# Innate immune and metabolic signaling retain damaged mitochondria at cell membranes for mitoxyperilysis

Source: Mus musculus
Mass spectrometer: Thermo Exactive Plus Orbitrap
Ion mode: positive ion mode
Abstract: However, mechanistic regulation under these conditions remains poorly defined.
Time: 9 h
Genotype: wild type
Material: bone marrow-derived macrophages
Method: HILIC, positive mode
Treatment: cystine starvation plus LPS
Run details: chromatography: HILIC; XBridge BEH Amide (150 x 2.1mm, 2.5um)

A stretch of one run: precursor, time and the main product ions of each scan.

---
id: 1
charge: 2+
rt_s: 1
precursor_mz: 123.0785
peakList:
  82.0525: 100
  123.0789: 5

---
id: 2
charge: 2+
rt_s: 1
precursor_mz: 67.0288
peakList:
  67.0291: 100

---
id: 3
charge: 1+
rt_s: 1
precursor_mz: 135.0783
peakList:
  94.0525: 100
  135.0790: 75
  93.0447: 55
  68.0369: 10

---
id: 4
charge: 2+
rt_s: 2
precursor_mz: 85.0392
peakList:
  85.0396: 100
  68.0495: 2
  58.0653: 1
  57.0449: 1

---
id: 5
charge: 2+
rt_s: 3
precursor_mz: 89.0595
peakList:
  89.0596: 100
  72.0444: 24
  71.0684: 6
  109.3530: 5
  106.8913: 4
  71.6896: 4
  102.0268: 4
  86.4032: 4
  73.9710: 4
  60.0749: 3

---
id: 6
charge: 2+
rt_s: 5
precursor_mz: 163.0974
peakList:
  54.0341: 100
  81.0447: 98
  163.0977: 96
  122.0712: 84
  57.0701: 21
  136.0869: 20
  89.0596: 20
  122.0474: 16
  82.0525: 15
  123.0790: 12

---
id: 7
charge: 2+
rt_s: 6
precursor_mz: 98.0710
peakList:
  98.0711: 100
  81.0446: 60
  56.0371: 31
  57.0449: 23
  54.0341: 14
  57.0211: 14
  71.0603: 4

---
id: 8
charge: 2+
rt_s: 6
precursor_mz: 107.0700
peakList:
  66.0339: 100

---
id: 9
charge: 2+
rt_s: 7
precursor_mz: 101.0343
peakList:
  59.0606: 100
  101.0345: 16
  57.0701: 14
  60.0446: 13
  55.0545: 7
  56.0497: 4

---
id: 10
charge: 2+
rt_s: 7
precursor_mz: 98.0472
peakList:
  81.0446: 100
  98.0474: 97
  56.0372: 50
  57.0450: 40
  54.0341: 25
  57.0211: 22
  71.0603: 8

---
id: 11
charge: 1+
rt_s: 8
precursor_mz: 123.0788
peakList:
  82.0525: 100

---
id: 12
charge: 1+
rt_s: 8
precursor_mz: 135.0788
peakList:
  94.0525: 100
  135.0790: 71
  93.0447: 57
  68.0369: 10

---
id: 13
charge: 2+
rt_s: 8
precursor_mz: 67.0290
peakList:
  67.0291: 100

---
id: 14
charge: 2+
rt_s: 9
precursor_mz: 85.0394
peakList:
  85.0395: 100
  68.0495: 1

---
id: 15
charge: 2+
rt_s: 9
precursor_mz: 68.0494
peakList:
  68.0495: 100
  68.0325: 66
  68.0261: 17

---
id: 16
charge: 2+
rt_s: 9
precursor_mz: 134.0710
peakList:
  134.0711: 100
  93.0446: 52
  66.0339: 7
  111.0552: 5
  107.0602: 4
  123.9643: 2

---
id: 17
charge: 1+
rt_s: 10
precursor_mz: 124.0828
peakList:
  83.0602: 100
  83.0558: 80
  82.0525: 50

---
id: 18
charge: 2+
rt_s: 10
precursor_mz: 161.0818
peakList:
  161.0820: 100
  120.0555: 89
  93.0446: 49
  68.0495: 31
  121.0633: 29
  79.0290: 27
  134.0711: 17
  96.0443: 15
  95.0603: 14
  119.0602: 13

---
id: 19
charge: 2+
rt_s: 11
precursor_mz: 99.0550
peakList:
  99.0552: 100
  58.0290: 37
  57.0450: 31
  72.0444: 25
  82.0650: 21
  56.0497: 14
  58.0654: 9
  82.0480: 8
  81.0698: 7
  71.0604: 3

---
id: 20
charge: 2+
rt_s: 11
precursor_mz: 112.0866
peakList:
  112.0868: 100
  70.0525: 81
  71.0365: 78
  71.0603: 13
  95.0602: 7
  85.0759: 4
  55.0181: 4
  68.0495: 3

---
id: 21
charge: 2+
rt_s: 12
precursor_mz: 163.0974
peakList:
  163.0977: 100
  81.0447: 86
  54.0341: 85
  122.0712: 74
  136.0869: 17
  57.0701: 15
  89.0596: 15
  123.0790: 13
  122.0474: 13
  82.0525: 11

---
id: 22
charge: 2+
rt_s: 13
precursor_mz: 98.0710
peakList:
  98.0712: 100
  81.0447: 49
  57.0450: 21
  54.0341: 13
  56.0372: 11
  57.0212: 6
  71.0604: 4
  56.0497: 2

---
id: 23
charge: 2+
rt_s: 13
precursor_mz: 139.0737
peakList:
  98.0474: 100
  122.0712: 22
  57.0212: 19
  98.0712: 17
  139.0740: 17
  58.0290: 11
  81.0447: 10
  99.0426: 10
  97.0759: 9
  112.0505: 9

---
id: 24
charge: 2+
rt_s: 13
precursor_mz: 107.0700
peakList:
  66.0339: 100

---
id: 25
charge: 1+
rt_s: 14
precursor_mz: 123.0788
peakList:
  82.0525: 100
  123.0789: 5

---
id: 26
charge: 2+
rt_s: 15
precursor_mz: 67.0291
peakList:
  67.0291: 100

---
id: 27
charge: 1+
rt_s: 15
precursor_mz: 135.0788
peakList:
  94.0525: 100
  135.0790: 80
  93.0447: 56
  68.0369: 9

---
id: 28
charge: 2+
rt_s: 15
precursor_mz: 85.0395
peakList:
  85.0396: 100
  68.0495: 3
  58.0653: 1
  57.0449: 1
  56.0498: 1

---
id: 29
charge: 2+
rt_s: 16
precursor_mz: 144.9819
peakList:
  121.9660: 100
  62.9292: 13
  103.9553: 4

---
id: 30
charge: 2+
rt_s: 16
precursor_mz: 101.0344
peakList:
  59.0606: 100
  101.0345: 13
  60.0446: 10
  57.0701: 6
  58.0290: 5

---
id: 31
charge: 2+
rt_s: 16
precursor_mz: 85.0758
peakList:
  85.0759: 100
  68.0495: 47
  58.0654: 19

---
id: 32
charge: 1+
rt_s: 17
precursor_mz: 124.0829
peakList:
  124.0869: 100
  83.0602: 5
  83.0558: 3
  82.0525: 2
  83.0239: 1

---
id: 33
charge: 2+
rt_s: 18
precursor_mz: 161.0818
peakList:
  161.0820: 100
  120.0555: 84
  93.0446: 47
  68.0495: 28
  121.0633: 27
  79.0290: 25
  134.0711: 17
  96.0443: 14
  95.0603: 14
  119.0603: 13

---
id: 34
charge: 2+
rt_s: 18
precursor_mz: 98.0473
peakList:
  81.0446: 100
  98.0473: 46
  57.0449: 42
  54.0341: 25
  56.0371: 21
  57.0211: 13
  71.0603: 9

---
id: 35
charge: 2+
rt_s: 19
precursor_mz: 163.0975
peakList:
  54.0341: 100
  81.0447: 89
  163.0977: 83
  122.0712: 79
  122.0474: 14
  136.0869: 14
  57.0701: 13
  82.0525: 12
  123.0790: 12
  89.0596: 11

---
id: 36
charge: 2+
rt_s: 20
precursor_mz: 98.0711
peakList:
  98.0712: 100
  81.0446: 54
  57.0450: 21
  56.0372: 14
  54.0341: 13
  57.0212: 8
  71.0604: 4
  56.0497: 2

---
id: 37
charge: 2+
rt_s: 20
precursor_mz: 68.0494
peakList:
  68.0495: 100
  68.0325: 59
  68.0262: 15

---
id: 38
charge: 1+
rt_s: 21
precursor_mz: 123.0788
peakList:
  82.0525: 100
  123.0790: 5

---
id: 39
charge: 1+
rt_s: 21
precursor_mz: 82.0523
peakList:
  82.0525: 100
  54.0341: 15
  55.0374: 13
  67.0291: 13
  61.0438: 6
  51.9351: 5
  55.9868: 5

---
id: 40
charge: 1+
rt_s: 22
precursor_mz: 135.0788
peakList:
  94.0524: 100
  135.0790: 82
  93.0447: 56
  68.0369: 11

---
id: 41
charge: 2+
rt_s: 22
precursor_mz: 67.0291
peakList:
  67.0291: 100

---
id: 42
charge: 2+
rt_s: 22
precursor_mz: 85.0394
peakList:
  85.0395: 100
  68.0495: 3

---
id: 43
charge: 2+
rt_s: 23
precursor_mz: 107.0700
peakList:
  66.0339: 100

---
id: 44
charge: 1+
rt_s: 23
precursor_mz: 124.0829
peakList:
  124.0869: 100
  83.0603: 5
  83.0558: 4
  82.0525: 3
  83.0493: 1

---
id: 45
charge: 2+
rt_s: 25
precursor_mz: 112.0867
peakList:
  71.0365: 100
  70.0525: 96
  112.0868: 80
  71.0603: 12
  95.0603: 5
  55.0181: 5

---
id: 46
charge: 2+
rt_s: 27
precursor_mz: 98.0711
peakList:
  98.0711: 100
  81.0446: 51
  57.0450: 21
  56.0371: 13
  54.0341: 13
  57.0211: 9
  71.0604: 4

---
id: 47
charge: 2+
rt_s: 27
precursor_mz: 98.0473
peakList:
  81.0446: 100
  98.0474: 66
  57.0449: 42
  56.0371: 34
  54.0341: 25
  57.0211: 18
  71.0603: 8

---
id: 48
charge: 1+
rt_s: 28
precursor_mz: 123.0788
peakList:
  82.0525: 100
  123.0789: 6

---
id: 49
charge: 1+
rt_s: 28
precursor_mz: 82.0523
peakList:
  82.0525: 100
  55.0374: 39
  54.0340: 24
  67.0291: 11
  57.0891: 4

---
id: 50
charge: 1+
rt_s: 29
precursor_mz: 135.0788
peakList:
  94.0524: 100
  135.0789: 79
  93.0446: 61
  68.0369: 10

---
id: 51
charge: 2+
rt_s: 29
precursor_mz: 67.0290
peakList:
  67.0291: 100

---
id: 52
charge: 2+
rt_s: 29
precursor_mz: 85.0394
peakList:
  85.0395: 100
  68.0495: 2
  58.0653: 1

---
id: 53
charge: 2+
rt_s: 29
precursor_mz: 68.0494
peakList:
  68.0495: 100
  68.0325: 62
  68.0261: 14

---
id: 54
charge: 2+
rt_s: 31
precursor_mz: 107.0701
peakList:
  66.0339: 100

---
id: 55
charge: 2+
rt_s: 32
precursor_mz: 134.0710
peakList:
  134.0712: 100
  93.0447: 51
  66.0339: 8
  111.0552: 6
  107.0603: 4
  64.9274: 2
  123.9642: 2

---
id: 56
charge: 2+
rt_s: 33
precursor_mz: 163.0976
peakList:
  163.0977: 100
  81.0447: 92
  54.0341: 85
  122.0712: 82
  122.0474: 20
  136.0868: 18
  57.0701: 16
  89.0597: 16
  123.0789: 11
  82.0525: 10

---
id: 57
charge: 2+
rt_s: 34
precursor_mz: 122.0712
peakList:
  122.0712: 100
  81.0447: 17
  95.0603: 15
  54.0341: 9
  82.0525: 9
  81.0209: 8
  67.0291: 3
  68.0495: 2
  82.0483: 1
  105.0446: 1

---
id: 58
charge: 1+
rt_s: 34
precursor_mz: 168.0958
peakList:
  126.0854: 100
  125.0821: 43
  126.0792: 27
  168.0958: 14

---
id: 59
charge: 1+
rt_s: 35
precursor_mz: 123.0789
peakList:
  82.0525: 100
  123.0789: 4

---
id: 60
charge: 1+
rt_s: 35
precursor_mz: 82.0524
peakList:
  82.0525: 100
  55.0374: 31
  54.0341: 28
  67.0292: 11

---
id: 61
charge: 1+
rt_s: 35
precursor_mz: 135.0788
peakList:
  94.0525: 100
  135.0790: 74
  93.0447: 58
  68.0369: 9

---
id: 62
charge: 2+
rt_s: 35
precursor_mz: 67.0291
peakList:
  67.0291: 100

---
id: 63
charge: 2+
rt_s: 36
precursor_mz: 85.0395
peakList:
  85.0396: 100
  68.0495: 1
  57.0449: 1

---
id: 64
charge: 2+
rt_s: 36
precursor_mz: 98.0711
peakList:
  98.0712: 100
  81.0447: 51
  57.0450: 23
  54.0341: 12
  56.0372: 12
  57.0212: 8
  71.0604: 4

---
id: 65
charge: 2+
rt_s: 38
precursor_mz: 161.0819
peakList:
  161.0820: 100
  120.0556: 84
  93.0447: 47
  68.0495: 30
  121.0634: 29
  79.0290: 25
  134.0712: 15
  119.0603: 14
  96.0443: 13
  95.0603: 12

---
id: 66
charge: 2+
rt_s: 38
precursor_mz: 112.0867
peakList:
  70.0526: 100
  71.0366: 96
  112.0868: 94
  71.0604: 13
  55.0181: 5
  95.0603: 5
  85.0760: 5

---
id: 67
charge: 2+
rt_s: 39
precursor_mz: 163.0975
peakList:
  163.0977: 100
  54.0341: 69
  122.0712: 64
  81.0446: 62
  136.0868: 18
  57.0701: 14
  122.0473: 11
  89.0596: 10
  123.0790: 9
  82.0524: 7

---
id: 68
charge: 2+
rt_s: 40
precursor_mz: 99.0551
peakList:
  99.0552: 100
  58.0290: 37
  57.0450: 33
  82.0651: 25
  72.0444: 23
  56.0497: 13
  82.0480: 9
  58.0654: 7
  81.0698: 5
  54.0341: 2

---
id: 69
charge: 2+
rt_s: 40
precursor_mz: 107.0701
peakList:
  66.0339: 100

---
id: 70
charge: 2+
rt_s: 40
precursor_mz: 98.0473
peakList:
  81.0447: 100
  98.0474: 57
  57.0450: 41
  54.0341: 26
  56.0372: 23
  57.0212: 15
  71.0604: 9

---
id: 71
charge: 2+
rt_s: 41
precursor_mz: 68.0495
peakList:
  68.0495: 100
  68.0325: 61
  68.0262: 15

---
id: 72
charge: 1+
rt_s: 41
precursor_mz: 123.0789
peakList:
  82.0525: 100
  123.0790: 5

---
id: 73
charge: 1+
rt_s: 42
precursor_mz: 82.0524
peakList:
  82.0525: 100
  55.0374: 36
  54.0341: 36
  67.0291: 10
  55.0386: 7

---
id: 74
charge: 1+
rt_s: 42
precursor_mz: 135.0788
peakList:
  94.0525: 100
  135.0790: 73
  93.0447: 54
  68.0369: 9

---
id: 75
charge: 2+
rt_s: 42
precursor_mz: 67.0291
peakList:
  67.0291: 100

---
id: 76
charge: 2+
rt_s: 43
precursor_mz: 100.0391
peakList:
  72.0682: 100
  58.0528: 93
  100.0393: 55
  59.0606: 50
  83.0603: 45
  83.0239: 44
  58.0402: 44
  57.0450: 35
  56.0498: 22
  58.0290: 16

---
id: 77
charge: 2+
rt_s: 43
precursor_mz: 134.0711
peakList:
  134.0712: 100
  93.0447: 50
  66.0339: 7
  111.0552: 5
  107.0603: 5
  64.9273: 2
  123.9642: 2

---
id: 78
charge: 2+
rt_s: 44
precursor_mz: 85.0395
peakList:
  85.0396: 100
  68.0495: 2
  57.0450: 1

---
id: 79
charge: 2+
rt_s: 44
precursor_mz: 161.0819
peakList:
  161.0820: 100
  120.0555: 85
  93.0447: 51
  68.0495: 31
  121.0634: 31
  79.0290: 29
  134.0712: 16
  95.0603: 14
  96.0443: 13
  119.0603: 13

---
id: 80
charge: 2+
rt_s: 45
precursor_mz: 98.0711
peakList:
  98.0712: 100
  81.0447: 52
  57.0450: 22
  54.0341: 13
  56.0372: 11
  57.0212: 7
  71.0604: 5
  56.0497: 3

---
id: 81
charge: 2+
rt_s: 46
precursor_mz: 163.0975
peakList:
  163.0977: 100
  54.0341: 96
  81.0447: 92
  122.0712: 77
  136.0869: 18
  57.0701: 15
  89.0597: 14
  123.0790: 13
  122.0473: 12
  82.0525: 12

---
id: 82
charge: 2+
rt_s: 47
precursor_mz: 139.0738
peakList:
  98.0474: 100
  57.0212: 18
  122.0712: 16
  139.0741: 16
  98.0712: 14
  58.0290: 10
  81.0447: 9
  112.0505: 7
  97.0759: 7
  68.9972: 6

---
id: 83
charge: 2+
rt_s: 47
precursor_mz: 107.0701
peakList:
  66.0339: 100

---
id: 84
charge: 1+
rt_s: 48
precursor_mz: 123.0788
peakList:
  82.0525: 100
  123.0789: 5

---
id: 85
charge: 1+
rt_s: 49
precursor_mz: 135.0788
peakList:
  94.0525: 100
  135.0790: 80
  93.0447: 55
  68.0369: 9

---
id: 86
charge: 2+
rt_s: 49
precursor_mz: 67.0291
peakList:
  67.0291: 100

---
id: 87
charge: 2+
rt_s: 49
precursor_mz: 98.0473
peakList:
  81.0447: 100
  98.0474: 58
  57.0450: 40
  54.0341: 25
  56.0372: 21
  57.0212: 15
  71.0604: 8

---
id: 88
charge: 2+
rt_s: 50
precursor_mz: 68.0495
peakList:
  68.0495: 100
  68.0325: 60
  68.0262: 14
  67.0291: 1

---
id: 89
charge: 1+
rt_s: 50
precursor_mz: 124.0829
peakList:
  124.0869: 100
  83.0602: 5
  83.0559: 4
  82.0525: 2
  83.0238: 1

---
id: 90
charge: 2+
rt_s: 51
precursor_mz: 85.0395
peakList:
  85.0396: 100
  68.0495: 2

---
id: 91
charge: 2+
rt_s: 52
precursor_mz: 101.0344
peakList:
  59.0606: 100
  101.0345: 14
  60.0446: 13
  57.0701: 8
  55.0545: 5

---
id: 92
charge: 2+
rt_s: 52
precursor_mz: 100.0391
peakList:
  58.0528: 100
  72.0682: 96
  83.0603: 47
  59.0606: 47
  83.0239: 46
  100.0392: 46
  58.0402: 45
  57.0450: 39
  58.0290: 16
  56.0498: 16

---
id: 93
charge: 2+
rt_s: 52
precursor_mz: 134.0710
peakList:
  134.0712: 100
  93.0447: 46
  66.0339: 7
  111.0552: 5
  107.0602: 4
  64.9274: 4
  123.9644: 3

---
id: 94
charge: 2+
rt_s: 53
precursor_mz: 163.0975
peakList:
  163.0977: 100
  54.0341: 72
  81.0447: 72
  122.0712: 64
  136.0869: 16
  89.0597: 15
  122.0474: 15
  57.0701: 13
  123.0790: 9
  82.0525: 7

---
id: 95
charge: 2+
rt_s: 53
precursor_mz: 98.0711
peakList:
  98.0712: 100
  81.0447: 52
  57.0450: 21
  54.0341: 14
  56.0372: 13
  57.0212: 7
  71.0604: 4

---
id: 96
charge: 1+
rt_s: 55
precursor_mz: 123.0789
peakList:
  82.0525: 100
  123.0790: 5

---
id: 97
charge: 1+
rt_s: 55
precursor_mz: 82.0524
peakList:
  82.0524: 100
  55.0374: 52
  54.0340: 20
  61.0344: 8
  54.8995: 7
  51.9536: 7

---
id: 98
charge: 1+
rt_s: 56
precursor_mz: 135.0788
peakList:
  94.0524: 100
  135.0789: 73
  93.0446: 56
  68.0369: 10

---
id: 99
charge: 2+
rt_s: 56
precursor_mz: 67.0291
peakList:
  67.0291: 100

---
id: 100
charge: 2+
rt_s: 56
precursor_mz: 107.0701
peakList:
  66.0339: 100

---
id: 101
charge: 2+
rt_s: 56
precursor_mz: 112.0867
peakList:
  112.0868: 100
  71.0366: 69
  70.0526: 68
  71.0604: 13
  95.0603: 7
  85.0760: 5
  55.0181: 4
  68.0495: 3

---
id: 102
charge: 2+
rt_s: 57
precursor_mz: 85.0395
peakList:
  85.0396: 100
  68.0495: 1

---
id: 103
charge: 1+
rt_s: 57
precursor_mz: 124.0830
peakList:
  124.0869: 100
  83.0603: 5
  83.0558: 4
  82.0525: 3
  83.0238: 1

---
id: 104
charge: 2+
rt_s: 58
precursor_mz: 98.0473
peakList:
  81.0447: 100
  98.0474: 52
  57.0450: 45
  54.0341: 28
  56.0372: 27
  57.0212: 15
  71.0603: 9
  56.0497: 4

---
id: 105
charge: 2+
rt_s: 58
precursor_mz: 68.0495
peakList:
  68.0495: 100
  68.0325: 64
  68.0262: 17

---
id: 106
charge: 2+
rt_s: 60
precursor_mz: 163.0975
peakList:
  163.0977: 100
  81.0447: 95
  54.0341: 95
  122.0712: 76
  122.0473: 15
  136.0869: 15
  57.0701: 15
  89.0596: 14
  123.0790: 11
  82.0525: 10

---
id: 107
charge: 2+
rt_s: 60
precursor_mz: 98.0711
peakList:
  98.0712: 100
  81.0447: 52
  57.0450: 22
  54.0341: 14
  56.0372: 10
  57.0212: 7
  71.0604: 4

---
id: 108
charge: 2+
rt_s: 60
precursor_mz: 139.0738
peakList:
  98.0474: 100
  57.0211: 17
  139.0740: 15
  122.0711: 10
  58.0290: 9
  81.0446: 7
  98.0712: 6
  97.0760: 4
  68.9971: 4
  99.0426: 4

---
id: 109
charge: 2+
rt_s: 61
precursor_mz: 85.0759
peakList:
  85.0759: 100
  68.0495: 48
  58.0654: 14
  57.0450: 10

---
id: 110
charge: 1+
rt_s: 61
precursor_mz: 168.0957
peakList:
  126.0854: 100
  125.0821: 43
  126.0792: 26
  168.0960: 13

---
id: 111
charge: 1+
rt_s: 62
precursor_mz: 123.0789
peakList:
  82.0525: 100

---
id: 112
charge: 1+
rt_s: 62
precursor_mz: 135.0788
peakList:
  94.0525: 100
  135.0790: 75
  93.0447: 62
  68.0369: 10

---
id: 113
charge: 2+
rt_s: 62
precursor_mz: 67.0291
peakList:
  67.0291: 100

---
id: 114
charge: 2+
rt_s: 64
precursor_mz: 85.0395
peakList:
  85.0396: 100
  68.0496: 3
  57.0449: 1
  58.0654: 1

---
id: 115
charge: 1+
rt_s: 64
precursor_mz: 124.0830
peakList:
  124.0869: 100
  83.0603: 5
  83.0558: 4
  82.0524: 2
  83.0495: 1

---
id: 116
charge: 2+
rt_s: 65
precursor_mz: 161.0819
peakList:
  161.0820: 100
  120.0555: 90
  93.0446: 46
  68.0495: 35
  79.0290: 32
  121.0633: 31
  134.0711: 18
  95.0602: 15
  96.0443: 14
  119.0603: 12

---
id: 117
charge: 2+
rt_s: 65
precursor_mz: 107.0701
peakList:
  66.0339: 100

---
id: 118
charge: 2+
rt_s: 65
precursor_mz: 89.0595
peakList:
  89.0596: 100
  72.0443: 19
  71.0686: 4
  109.8014: 3
  58.0289: 3
  93.4648: 3
  52.5218: 3
  68.2825: 3
  71.0797: 3
  64.2339: 3
